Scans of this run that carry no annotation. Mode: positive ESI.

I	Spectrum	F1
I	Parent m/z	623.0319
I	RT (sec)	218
peak_mz  int [%]
184.0536  11
289.9317  5
331.9435  7
333.9440  4
351.9526  7
367.2010  7
393.9651  15
395.9584  4
413.9697  10
415.9657  10
455.9824  15
457.9800  5
475.9886  20
477.9845  38
478.9851  4
540.0035  87
541.0064  8
558.0140  28
623.0311  100

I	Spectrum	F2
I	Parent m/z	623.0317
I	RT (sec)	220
peak_mz  int [%]
289.9317  5
291.9248  4
331.9433  6
351.9502  6
373.9545  4
393.9617  14
413.9698  8
415.9674  9
455.9823  16
457.9767  5
475.9872  14
477.9848  29
478.9879  4
540.0037  84
541.0054  7
558.0140  24
623.0319  100

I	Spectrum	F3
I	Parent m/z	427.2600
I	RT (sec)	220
peak_mz  int [%]
83.0192  3
100.0476  7
101.0321  10
105.0422  3
109.0748  4
118.0598  15
125.0695  4
126.0656  9
128.0448  2
139.0883  8
144.0774  4
155.0825  5
184.0522  3
200.1073  3
225.0927  18
226.0967  3
242.1576  8
259.0700  4
293.1945  3
314.1828  6
425.2455  13
427.2596  100

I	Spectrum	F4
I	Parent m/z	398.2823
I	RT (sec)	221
peak_mz  int [%]
70.0331  4
95.0574  3
98.0662  4
112.0483  39
125.0708  8
126.0665  4
163.0875  3
196.1514  4
211.1129  14
212.1459  53
213.1504  8
240.1793  7
250.1647  6
254.1603  47
255.1643  7
268.1754  21
269.1805  6
281.1604  5
284.1694  9
286.1894  4
380.2740  7
398.2830  100

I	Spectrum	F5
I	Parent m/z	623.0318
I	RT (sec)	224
peak_mz  int [%]
184.0528  15
269.9199  4
289.9300  5
297.1546  14
331.9436  11
333.9392  4
351.2030  4
351.9464  5
353.9482  4
393.9631  15
413.9699  10
415.9646  13
455.9822  16
457.9763  6
475.9894  19
477.9844  33
478.9890  5
540.0030  86
541.0079  10
558.0135  25
623.0317  100

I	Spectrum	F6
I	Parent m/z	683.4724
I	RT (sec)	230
peak_mz  int [%]
351.2042  16
353.2201  100
354.2233  22

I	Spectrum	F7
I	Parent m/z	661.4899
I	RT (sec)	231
peak_mz  int [%]
109.0742  16
135.0925  5
139.0875  6
149.1095  12
151.0892  5
155.0838  100
156.0875  10
171.0803  9
173.0966  59
174.0993  5
195.1182  31
213.1302  9
259.1900  7
275.1859  10
277.2021  51
278.2069  11
279.2159  10
293.1969  9
295.2141  34
296.2166  7
351.2045  6
353.2206  7

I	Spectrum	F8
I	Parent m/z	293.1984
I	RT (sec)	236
peak_mz  int [%]
79.0243  21
81.0390  38
91.0247  31
93.0409  38
95.0207  35
95.0563  22
105.0415  35
107.0589  27
109.0746  32
119.0589  38
131.0591  35
133.0769  31
135.0558  21
135.0925  23
137.0727  21
145.0772  36
151.0888  100
161.1098  19
163.0884  44
165.1050  20
177.1069  24
293.1988  57

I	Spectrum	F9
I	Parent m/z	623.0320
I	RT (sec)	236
peak_mz  int [%]
329.9482  4
331.9418  10
351.9506  5
353.9441  4
369.2125  5
393.9631  15
413.9690  10
415.9640  11
455.9809  14
457.9768  4
475.9881  19
477.9865  33
540.0029  83
541.0049  8
558.0147  29
623.0322  100

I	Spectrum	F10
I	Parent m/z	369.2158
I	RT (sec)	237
peak_mz  int [%]
195.0798  7
209.0962  51
210.0999  6
221.0964  4
225.0887  8
235.1133  8
251.1104  5
281.1224  100
282.1263  11
293.1953  6
335.2085  5
351.2038  5
367.1983  18
369.2130  11

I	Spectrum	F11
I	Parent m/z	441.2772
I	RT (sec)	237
peak_mz  int [%]
97.0727  2
100.0486  2
118.0598  2
159.0556  2
173.0725  2
184.0549  2
199.0929  2
211.0432  2
211.1038  2
223.1358  2
229.0587  3
229.1064  2
247.0675  2
265.1425  2
266.1530  2
267.0780  3
269.1274  2
317.1713  2
351.1791  2
353.2002  2
439.2312  4
441.2762  100

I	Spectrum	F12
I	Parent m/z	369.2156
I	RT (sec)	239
peak_mz  int [%]
199.0475  4
207.0818  6
211.0467  17
217.0614  6
229.0586  17
247.0683  19
251.1610  4
267.0768  5
277.2039  5
281.1221  100
282.1241  14
285.0865  6
293.1230  8
335.2096  4
367.1987  23
369.2135  13

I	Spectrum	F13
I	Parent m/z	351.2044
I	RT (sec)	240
peak_mz  int [%]
81.0403  2
93.0408  2
99.0526  2
105.0414  2
145.0792  2
157.0789  3
158.0847  2
161.1103  2
173.0731  2
195.0794  3
211.0479  4
217.0548  2
229.0618  6
247.0703  3
251.1098  4
267.0769  3
285.0870  3
333.1898  1
335.1887  1
349.1891  14
349.2420  2
351.2038  100

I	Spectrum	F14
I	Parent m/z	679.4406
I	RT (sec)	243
peak_mz  int [%]
349.1889  6
351.2044  25
352.2090  4
353.2204  100
354.2231  14

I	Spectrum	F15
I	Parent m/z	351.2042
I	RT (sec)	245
peak_mz  int [%]
105.0420  2
107.0596  2
109.0724  2
131.0593  3
133.0771  4
145.0500  2
145.0779  2
149.0733  2
149.1101  2
151.0919  2
165.0308  2
217.0664  2
223.0802  2
237.0661  2
251.0763  2
259.0711  2
263.1087  2
273.0861  2
333.1654  2
335.2069  3
349.1886  39
351.2043  100

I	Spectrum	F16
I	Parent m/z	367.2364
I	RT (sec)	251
peak_mz  int [%]
81.0387  1
91.0234  1
95.0558  2
107.0588  2
145.0767  1
147.0579  2
163.0883  1
167.0638  1
171.0938  2
195.0782  4
207.0824  3
208.0853  1
211.0470  2
221.0970  1
241.1013  1
247.0703  2
252.1400  1
279.1030  2
349.2331  2
351.1734  1
365.2205  14
367.2361  100

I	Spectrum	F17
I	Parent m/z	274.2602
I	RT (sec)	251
peak_mz  int [%]
70.0331  3
88.0455  10
102.0638  4
105.0419  1
106.0586  9
107.0609  1
212.2192  2
230.2318  3
256.2489  19
257.2513  3
274.2600  100

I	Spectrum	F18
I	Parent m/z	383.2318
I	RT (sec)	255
peak_mz  int [%]
86.0660  5
93.0397  3
95.0580  3
184.0529  3
195.0800  7
211.0451  9
223.1131  25
224.1164  4
229.0589  14
233.0997  3
247.0682  11
253.0922  4
315.1784  3
317.1687  3
333.1678  7
333.1914  9
335.2065  15
351.1731  6
365.2203  64
366.2258  12
381.2144  21
383.2314  100

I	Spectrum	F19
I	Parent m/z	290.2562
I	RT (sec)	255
peak_mz  int [%]
88.0456  19
95.0208  12
95.0550  5
105.0433  4
117.0432  4
118.0589  6
119.0591  5
135.0904  4
145.0776  6
149.0719  7
151.0889  11
159.0934  5
161.0739  5
163.0893  8
231.1230  5
242.2310  100
243.2341  13
272.2449  9
290.2563  39

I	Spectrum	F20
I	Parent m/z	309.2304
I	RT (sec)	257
peak_mz  int [%]
79.0230  57
81.0396  55
91.0254  43
93.0407  72
95.0201  41
95.0561  69
97.0729  36
105.0416  40
107.0574  73
109.0737  39
119.0596  39
121.0741  33
125.0699  47
133.0772  43
135.0922  31
137.0727  30
145.0779  44
147.0933  33
151.0885  100
163.0883  44
165.1053  66
277.2019  78

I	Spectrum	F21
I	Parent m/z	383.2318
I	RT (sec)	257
peak_mz  int [%]
195.0806  7
223.1132  7
233.0974  8
295.1391  100
296.1423  11
335.2082  13
365.2205  17
366.2237  4
381.2177  6
383.2319  26

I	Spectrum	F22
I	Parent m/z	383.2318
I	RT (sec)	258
peak_mz  int [%]
195.0801  10
223.1123  52
224.1172  5
295.1387  100
296.1423  12
317.1981  5
335.2067  38
336.2121  6
351.2044  5
365.2206  9
381.2147  7
383.2317  21

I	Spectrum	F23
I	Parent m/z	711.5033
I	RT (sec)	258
peak_mz  int [%]
351.2042  14
365.2204  9
367.2366  100
368.2403  23
383.2320  5

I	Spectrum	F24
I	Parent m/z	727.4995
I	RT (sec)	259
peak_mz  int [%]
195.0791  6
223.1136  10
295.1382  12
335.2085  9
365.2211  20
367.2365  100
368.2401  24
381.2157  18
383.2322  58
384.2348  15

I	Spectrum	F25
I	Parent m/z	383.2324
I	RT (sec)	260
peak_mz  int [%]
81.0399  5
93.0401  10
107.0574  5
109.0722  7
131.0595  6
135.0565  6
137.0363  6
139.0900  6
179.0548  5
189.1086  6
195.0797  13
209.1111  6
223.1126  55
224.1126  8
229.0543  6
295.1367  18
321.1533  14
335.2083  19
365.2200  17
366.2215  6
381.2162  100
383.2292  45

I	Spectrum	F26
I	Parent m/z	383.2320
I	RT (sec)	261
peak_mz  int [%]
195.0814  5
223.1133  100
224.1171  10
263.1118  4
295.1396  11
317.1982  9
335.2086  33
336.2120  5
365.2214  4
381.2138  40
383.2301  18

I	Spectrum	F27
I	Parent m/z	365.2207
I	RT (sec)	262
peak_mz  int [%]
95.0179  2
95.0558  4
109.0726  3
119.0579  3
121.0774  3
133.0732  3
135.0934  2
149.0691  2
151.0908  3
159.0955  3
163.0866  3
179.0844  3
195.0797  3
211.0474  2
223.0472  5
241.0625  6
259.0736  4
271.0890  2
291.1045  3
335.1698  4
363.2039  5
365.2204  100

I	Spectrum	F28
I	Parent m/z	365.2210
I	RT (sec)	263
peak_mz  int [%]
67.0223  2
93.0419  3
96.0594  2
105.0433  2
109.0384  2
109.0739  4
117.0413  4
131.0605  3
133.0782  3
151.0904  4
177.0679  4
195.0826  4
199.0511  3
211.0443  2
237.0941  3
241.0610  3
269.1560  3
273.0894  3
279.0827  2
295.1543  2
363.2041  6
365.2200  100

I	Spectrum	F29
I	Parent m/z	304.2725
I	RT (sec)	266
peak_mz  int [%]
60.0112  7
79.0234  5
81.0398  6
83.0559  6
93.0404  8
95.0567  14
97.0724  7
107.0574  4
109.0739  8
224.2192  6
226.2354  5
238.2365  26
240.2526  20
242.2318  7
250.2384  35
251.2371  6
256.2479  45
268.2489  100
269.2521  14
286.2602  36
287.2651  7
304.2727  17

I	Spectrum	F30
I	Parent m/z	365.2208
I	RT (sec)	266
peak_mz  int [%]
93.0430  5
95.0563  10
109.0356  6
119.0219  5
122.9797  7
123.0864  4
131.0577  5
133.0779  6
135.0547  4
135.0932  5
151.0875  5
155.0623  5
157.0780  7
193.1048  7
195.0781  5
213.0707  6
223.1292  5
229.0589  4
239.1056  6
259.1232  5
363.2026  28
365.2210  100

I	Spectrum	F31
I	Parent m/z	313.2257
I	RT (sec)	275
peak_mz  int [%]
67.0211  12
81.0393  20
91.0240  7
93.0409  10
95.0568  18
105.0418  10
107.0587  14
109.0737  87
111.0526  8
119.0592  18
121.0742  14
125.0712  7
133.0767  12
135.0923  7
137.0719  11
147.0934  11
149.1086  14
151.0901  6
155.0834  100
156.0874  9
173.0959  30
195.1180  9

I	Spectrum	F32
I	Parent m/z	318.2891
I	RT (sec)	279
peak_mz  int [%]
60.0118  11
79.0250  4
81.0398  6
83.0555  7
93.0413  7
95.0565  19
97.0732  5
109.0744  8
121.0757  4
238.2365  6
240.2500  7
252.2540  24
254.2696  17
256.2473  4
264.2533  28
265.2527  6
270.2646  45
282.2656  100
283.2705  11
300.2774  47
301.2815  4
318.2879  16

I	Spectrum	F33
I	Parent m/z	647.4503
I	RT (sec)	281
peak_mz  int [%]
333.1934  33
334.1956  6
335.2089  100
336.2118  21

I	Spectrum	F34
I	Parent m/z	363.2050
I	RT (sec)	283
peak_mz  int [%]
67.0215  6
95.0202  4
109.0742  6
143.0628  4
147.0977  5
171.0865  5
195.0810  4
204.1299  5
209.1378  4
249.0905  11
253.1294  5
255.0913  4
261.0876  5
291.2189  6
301.2050  6
315.1789  8
317.1940  5
331.1748  13
335.2086  9
345.1945  7
361.1879  9
363.2050  100

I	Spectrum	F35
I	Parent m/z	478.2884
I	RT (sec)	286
peak_mz  int [%]
81.0388  10
95.0566  9
105.0425  14
107.0576  5
109.0745  6
121.0758  5
122.0703  5
123.0909  6
135.0919  5
147.0937  4
174.0550  4
202.0518  22
220.0642  6
306.2687  6
337.2631  100
338.2664  28
422.2859  4
440.2927  9
458.3067  9
476.3171  8

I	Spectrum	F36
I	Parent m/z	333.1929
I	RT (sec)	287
peak_mz  int [%]
81.0398  2
91.0255  4
93.0412  3
95.0559  4
101.0664  2
109.0721  3
131.0618  2
135.0536  3
135.0930  3
149.0717  4
171.0922  3
177.1068  3
187.0894  5
199.1300  2
287.1803  2
319.2154  3
333.1950  100

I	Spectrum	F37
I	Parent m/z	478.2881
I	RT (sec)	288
peak_mz  int [%]
95.0564  5
121.0749  5
163.1259  5
263.2217  4
306.2673  16
337.2634  100
338.2663  24

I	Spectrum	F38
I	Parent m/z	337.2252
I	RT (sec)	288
peak_mz  int [%]
91.0249  6
93.0400  8
95.0563  6
107.0576  7
111.0154  8
121.0390  7
121.0742  7
125.0333  7
133.0785  8
135.0563  9
137.0346  6
145.0779  9
147.0945  6
151.0527  10
159.0949  8
221.1353  23
222.1372  6
291.2169  8
319.2162  47
320.2206  9
335.2087  47
337.2244  100

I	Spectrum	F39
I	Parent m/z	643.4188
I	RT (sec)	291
peak_mz  int [%]
277.2028  4
333.1933  100
334.1967  19
335.2091  39
336.2139  7
337.2242  5

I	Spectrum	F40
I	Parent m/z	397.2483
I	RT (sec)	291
peak_mz  int [%]
86.0661  7
88.0823  5
209.0966  14
223.1129  43
224.1163  5
309.1550  100
310.1584  13
349.2234  35
350.2272  10
365.2204  4
379.2367  10
397.2476  23

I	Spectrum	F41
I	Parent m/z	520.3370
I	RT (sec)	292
peak_mz  int [%]
93.0405  6
104.0798  31
132.0745  6
151.0906  9
184.0531  100
185.0589  10
189.0949  7
209.0963  9
221.0997  6
229.1247  5
281.1190  8
293.1993  12
333.1893  12
349.1545  7
352.2519  14
356.1823  8
365.2269  5
367.1685  9
481.2921  5
517.3201  6
518.3286  6
520.3353  19

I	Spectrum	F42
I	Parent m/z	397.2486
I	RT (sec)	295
peak_mz  int [%]
86.0661  44
87.0699  5
88.0831  15
95.9893  13
209.0966  16
223.1133  100
224.1174  9
277.1288  6
279.1441  6
279.1807  6
291.1465  5
309.1543  89
310.1566  12
335.1751  6
349.2247  60
350.2284  11
379.2371  7
395.2319  52
397.2479  17

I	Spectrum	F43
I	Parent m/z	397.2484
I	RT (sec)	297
peak_mz  int [%]
86.0660  45
88.0825  13
209.0962  12
277.1253  5
309.1547  100
310.1597  12
349.2246  9
395.2324  13
397.2473  9

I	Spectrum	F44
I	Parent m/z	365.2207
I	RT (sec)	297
peak_mz  int [%]
79.0241  6
86.0671  11
93.0440  5
95.0195  7
123.0163  5
135.0920  5
137.0331  5
145.0777  5
147.0589  5
147.0914  16
151.0880  7
153.1061  5
181.1045  8
209.0965  6
210.0961  5
211.0468  5
265.1252  16
315.1821  5
349.1611  5
363.2050  12
363.2643  6
365.2207  100

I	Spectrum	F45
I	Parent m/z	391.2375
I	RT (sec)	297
peak_mz  int [%]
81.0395  17
86.0652  25
93.0408  22
107.0577  14
121.0751  13
133.0736  13
135.0916  11
149.1117  9
155.0623  10
203.0859  13
207.1003  9
209.1154  16
211.0783  15
211.1352  9
235.1310  9
246.1230  17
249.1467  13
277.2024  10
317.1666  9
335.1763  18
351.1680  9
391.2382  100

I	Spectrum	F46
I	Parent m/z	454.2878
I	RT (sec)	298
peak_mz  int [%]
282.2664  16
313.2618  100
314.2652  22

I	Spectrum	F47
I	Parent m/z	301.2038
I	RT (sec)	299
peak_mz  int [%]
91.0248  5
117.0425  9
121.0744  6
129.0446  4
145.0426  12
145.0759  8
147.0582  5
157.0415  11
159.0599  8
159.0938  8
169.0767  4
171.0608  13
173.0730  7
175.0924  8
185.0753  4
187.0914  100
188.0954  14
199.0940  9
201.1081  7
213.1112  9
301.2073  6

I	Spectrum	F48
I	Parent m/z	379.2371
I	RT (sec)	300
peak_mz  int [%]
86.0657  7
95.0584  5
109.0738  4
123.0155  3
123.0536  3
136.9072  3
149.1115  4
154.9884  3
175.0887  3
187.0561  3
193.1006  3
209.0968  5
263.1100  5
265.1307  3
278.1295  3
279.1418  6
301.1712  4
335.1798  5
353.1898  3
377.2244  3
377.2525  4
379.2368  100

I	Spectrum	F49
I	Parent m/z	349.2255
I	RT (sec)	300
peak_mz  int [%]
69.0375  5
93.0412  6
105.0428  10
119.0631  9
135.0905  6
143.0658  6
147.0933  7
155.0630  6
156.0735  6
159.0584  6
161.0730  22
161.1097  5
163.0520  5
171.0997  7
173.0780  7
179.0847  24
189.0681  9
215.1258  16
229.0588  6
247.0682  5
347.2072  22
349.2245  100

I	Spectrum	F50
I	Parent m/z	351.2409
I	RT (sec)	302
peak_mz  int [%]
107.0588  2
119.0580  3
133.0766  2
135.0546  2
145.0805  3
159.0932  2
161.0754  2
179.0861  2
187.0911  2
195.0811  2
215.1245  2
239.1070  2
301.2044  2
349.2243  44
351.2400  100

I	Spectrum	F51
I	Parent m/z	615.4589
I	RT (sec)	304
peak_mz  int [%]
109.0724  8
125.0698  7
161.0726  8
191.0854  7
219.1550  7
227.1134  7
291.1790  6
293.1959  16
301.2005  24
317.1994  12
319.2135  100
320.2165  38
337.2653  7
345.2001  8
347.2057  26
348.2023  6
349.2275  27
353.1927  7
381.2505  8
519.3635  10
612.3777  10
613.3654  14

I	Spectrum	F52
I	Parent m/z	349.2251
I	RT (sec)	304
peak_mz  int [%]
65.0054  1
81.0388  1
86.0306  1
91.0237  1
93.0391  1
95.0568  3
97.0693  1
121.0770  1
176.1241  3
221.0978  3
237.1271  2
239.1102  13
240.1135  2
247.0757  1
254.2700  2
264.2537  1
265.2581  3
266.2404  1
282.2676  1
283.2680  4
347.2092  3
349.2245  100

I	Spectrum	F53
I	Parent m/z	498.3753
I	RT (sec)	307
peak_mz  int [%]
236.1328  100
237.1369  10
327.1479  10
337.2644  4
435.2082  81
436.2119  34
437.2155  7
480.3627  17
481.3654  5
495.2693  10
496.2697  6
498.3747  75

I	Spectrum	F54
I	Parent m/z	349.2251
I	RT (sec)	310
peak_mz  int [%]
81.0355  1
93.0383  1
107.0578  1
109.0725  2
121.0719  1
133.0762  1
147.0930  2
157.0790  1
159.0960  2
161.1144  1
177.1052  1
195.0795  3
207.0972  1
209.0939  2
223.1126  5
243.1267  1
249.1297  1
321.1805  1
333.1716  1
347.2079  13
349.2242  100

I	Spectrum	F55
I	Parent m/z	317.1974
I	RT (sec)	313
peak_mz  int [%]
81.0386  7
97.0734  9
109.0728  7
119.0582  9
123.0518  6
129.0415  7
133.0772  6
145.0766  7
147.0581  6
147.0935  10
149.0721  7
165.0325  8
171.0944  9
175.0906  7
185.1139  7
211.1303  8
213.1122  6
215.0826  6
215.1291  7
245.0673  6
246.2095  6
317.1959  100

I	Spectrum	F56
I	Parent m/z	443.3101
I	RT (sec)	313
peak_mz  int [%]
81.0384  45
95.0574  27
105.0417  36
118.0598  26
119.0593  24
121.0742  29
123.0911  28
133.0751  32
135.0545  25
147.0937  37
161.0741  26
173.1114  24
187.0930  27
197.1151  27
217.1036  31
277.1312  35
283.1529  26
383.2852  44
407.2921  26
425.2963  30
441.2903  36
443.3087  100

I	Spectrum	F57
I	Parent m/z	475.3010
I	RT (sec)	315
peak_mz  int [%]
69.0376  7
83.0552  5
125.1070  11
137.0352  6
161.0739  22
173.1105  5
179.0859  100
180.0894  14
189.0710  14
197.1136  5
201.1076  5
203.1243  5
207.0831  9
215.1248  26
216.1281  6
233.1371  19
243.1214  6
285.2083  7
303.2196  39
304.2227  10

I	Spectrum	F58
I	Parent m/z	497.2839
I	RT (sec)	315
peak_mz  int [%]
229.0658  3
325.2027  11
326.2062  2
353.1987  12
354.2034  3
371.2105  54
372.2140  13
497.2836  100

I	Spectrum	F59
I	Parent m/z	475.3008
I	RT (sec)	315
peak_mz  int [%]
69.0372  8
83.0553  7
125.1061  10
137.0355  6
161.0742  20
173.1114  5
177.0706  5
179.0860  100
180.0892  14
189.0708  11
197.1126  5
201.1085  5
203.1242  4
207.0836  7
215.1250  24
233.1375  16
236.1318  4
243.1217  5
285.2088  7
303.2196  34
304.2226  9

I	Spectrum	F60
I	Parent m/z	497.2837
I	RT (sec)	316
peak_mz  int [%]
229.0669  4
325.2031  14
326.2064  3
353.1992  14
354.2026  3
371.2104  62
372.2145  13
497.2831  100

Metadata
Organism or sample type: Gomphus clavatus
Instrument: impact HD
Run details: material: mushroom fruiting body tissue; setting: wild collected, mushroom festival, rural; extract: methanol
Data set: Mount Pisgah Mushrooms 2019 Samples
Keywords: Mushrooms, Mount Pisgah
